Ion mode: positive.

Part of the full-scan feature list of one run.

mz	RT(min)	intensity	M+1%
223.997	13.50	2.4e1	-
165.996	13.50	2.1e1	-
138.991	13.50	1.5e1	-
142.993	13.51	1.6e1	-
125.974	13.51	1.1e1	-
300.992	13.51	1.0e1	-
102.133	13.51	7.4e0	-
144.987	13.52	1.7e1	-
185.998	13.52	8.1e0	-
114.022	13.53	7.1e0	-
101.078	13.54	2.0e1	-
312.275	13.55	3.7e1	-
539.203	13.55	3.7e1	-
241.893	13.56	2.5e1	-
137.974	13.56	1.2e1	-
182.201	13.56	8.1e0	-
113.968	13.56	2.0e1	-
101.012	13.58	1.2e1	-
484.278	13.59	6.1e0	-
154.974	13.60	2.4e1	-
101.512	13.60	1.2e1	-
273.188	13.60	6.1e0	-
483.292	13.61	2.7e1	-
110.526	13.61	6.1e0	-
182.971	13.61	4.4e1	-
141.001	13.61	3.8e1	-
186.987	13.61	3.0e1	-
102.097	13.61	9.1e0	-
102.131	13.61	5.1e0	-
537.207	13.62	1.3e1	-
258.916	13.62	6.9e0	-
182.196	13.62	6.1e0	-
337.286	13.63	2.0e1	-
160.987	13.63	6.1e0	-
790.623	13.63	5.1e0	-
539.208	13.64	3.8e1	-
141.996	13.64	2.7e1	-
215.898	13.64	5.1e0	-
141.004	13.65	3.7e1	-
145.965	13.65	2.2e1	-
541.200	13.65	1.9e1	-
927.289	13.66	4.5e0	-
302.987	13.67	2.3e1	-
178.998	13.67	1.0e1	-
100.967	13.67	5.1e0	-
270.100	13.67	1.9e1	-
158.975	13.67	1.5e1	-
140.999	13.69	3.3e1	-
447.266	13.69	3.0e1	-
243.897	13.70	4.2e1	-
465.283	13.70	4.0e1	-
101.509	13.70	1.4e1	-
834.622	13.71	7.1e0	-
115.971	13.72	2.9e1	-
101.078	13.72	1.8e1	-
143.001	13.72	1.6e1	-
140.955	13.72	6.1e0	-
336.342	13.73	1.0e1	-
138.982	13.74	1.8e1	-
125.970	13.74	1.1e1	-
145.966	13.75	2.2e1	-
100.016	13.75	2.1e1	-
241.899	13.75	2.0e1	-
137.973	13.75	1.5e1	-
795.542	13.76	1.0e1	-
466.282	13.76	9.0e0	-
100.962	13.77	6.2e0	-
115.969	13.79	2.3e1	-
363.310	13.79	5.1e0	-
224.000	13.82	3.5e1	-
112.523	13.82	3.3e1	-
101.011	13.82	1.1e1	-
169.988	13.83	4.1e0	-
145.963	13.85	2.1e1	-
113.971	13.85	1.8e1	-
614.499	13.85	8.1e0	-
182.977	13.86	4.2e1	-
101.511	13.86	1.3e1	-
188.983	13.86	6.1e0	-
746.576	13.87	1.4e1	-
147.966	13.87	5.2e0	-
149.032	13.88	1.0e1	-
225.004	13.89	8.9e0	-
196.004	13.89	8.1e0	-
245.889	13.90	2.5e1	-
144.992	13.90	1.2e1	-
284.923	13.91	2.5e1	-
223.998	13.92	3.3e1	-
165.994	13.92	1.8e1	-
113.518	13.92	8.2e0	-
113.018	13.93	2.5e1	-
256.925	13.93	1.2e1	-
110.522	13.93	4.1e0	-
526.439	13.94	1.0e1	-
494.499	13.94	4.1e0	-
241.892	13.95	2.6e1	-
117.964	13.96	1.2e1	-
658.534	13.99	1.5e1	-
101.513	13.99	1.3e1	-
224.994	13.99	8.1e0	-
113.964	14.00	1.1e1	-
140.960	14.00	9.1e0	-
114.017	14.00	7.6e0	-
182.973	14.00	4.3e1	-
531.379	14.00	6.6e0	-
113.021	14.01	4.4e1	-
113.525	14.01	5.1e0	-
286.922	14.03	1.4e1	-
614.503	14.04	1.7e1	-
153.962	14.04	1.0e1	-
746.576	14.04	1.0e1	-
622.649	14.04	8.1e0	-
109.522	14.04	6.1e0	-
155.012	14.04	6.1e0	-
290.617	14.05	1.2e1	-
125.979	14.05	1.1e1	-
115.972	14.05	2.6e1	-
443.326	14.05	6.1e0	-
141.965	14.06	3.5e1	-
113.969	14.06	1.6e1	-
526.445	14.06	1.1e1	-
142.996	14.07	1.7e1	-
582.602	14.07	4.1e0	-
505.265	14.09	4.3e1	-
101.076	14.09	2.4e1	-
102.136	14.09	1.1e1	-
483.275	14.10	2.1e1	-
141.989	14.11	3.7e1	-
101.509	14.11	1.3e1	-
510.473	14.11	5.1e0	-
284.918	14.11	2.1e1	-
526.436	14.11	1.6e1	-
506.262	14.11	1.2e1	-
101.016	14.11	1.0e1	-
144.993	14.12	1.1e1	-
137.977	14.12	1.0e1	-
160.985	14.13	8.3e0	-
141.964	14.14	3.2e1	-
182.968	14.15	3.3e1	-
125.972	14.15	1.0e1	-
632.628	14.15	5.1e0	-
142.998	14.16	2.0e1	-
241.890	14.16	2.1e1	-
568.571	14.16	7.1e0	-
618.603	14.16	6.1e0	-
453.421	14.16	5.1e0	-
377.339	14.16	5.1e0	-
751.530	14.17	8.1e0	-
574.555	14.17	5.1e0	-
422.414	14.18	9.1e0	-
125.976	14.18	6.1e0	-
166.001	14.19	1.5e1	-
114.021	14.19	1.1e1	-
630.614	14.19	8.1e0	-
284.925	14.21	2.5e1	-
658.527	14.21	1.9e1	-
552.580	14.22	9.1e0	-
571.486	14.22	8.1e0	-
154.974	14.23	1.3e1	-
536.201	14.23	1.1e1	-
615.493	14.23	7.1e0	-
223.998	14.24	3.2e1	-
271.106	14.25	2.4e1	-
314.924	14.25	5.1e0	-
110.025	14.26	2.1e1	-
112.522	14.27	3.8e1	-
101.513	14.27	1.3e1	-
100.967	14.27	9.7e0	-
114.017	14.27	9.1e0	-
100.016	14.27	1.9e1	-
141.001	14.28	4.3e1	-
245.893	14.28	2.2e1	-
241.898	14.28	2.1e1	-
795.557	14.28	4.1e0	-
270.610	14.30	1.3e1	-
137.973	14.30	9.1e0	-
550.435	14.30	7.9e0	-
101.509	14.31	1.2e1	-
562.548	14.31	1.1e1	-
157.000	14.31	7.1e0	-
271.606	14.32	7.9e0	-
965.573	14.32	5.1e0	-
141.988	14.33	3.4e1	-
101.074	14.33	2.9e1	-
110.021	14.33	1.7e1	-
142.993	14.33	1.6e1	-
622.645	14.34	1.1e1	-
467.286	14.35	2.7e1	-
271.111	14.35	2.3e1	-
454.440	14.36	7.1e0	-
483.282	14.37	1.8e1	-
578.206	14.37	1.5e1	-
114.021	14.37	1.2e1	-
100.962	14.37	1.0e1	-
494.497	14.37	8.1e0	-
542.553	14.37	6.1e0	-
141.000	14.38	4.3e1	-
337.285	14.38	8.1e0	-
153.960	14.38	7.1e0	-
284.926	14.38	2.5e1	-
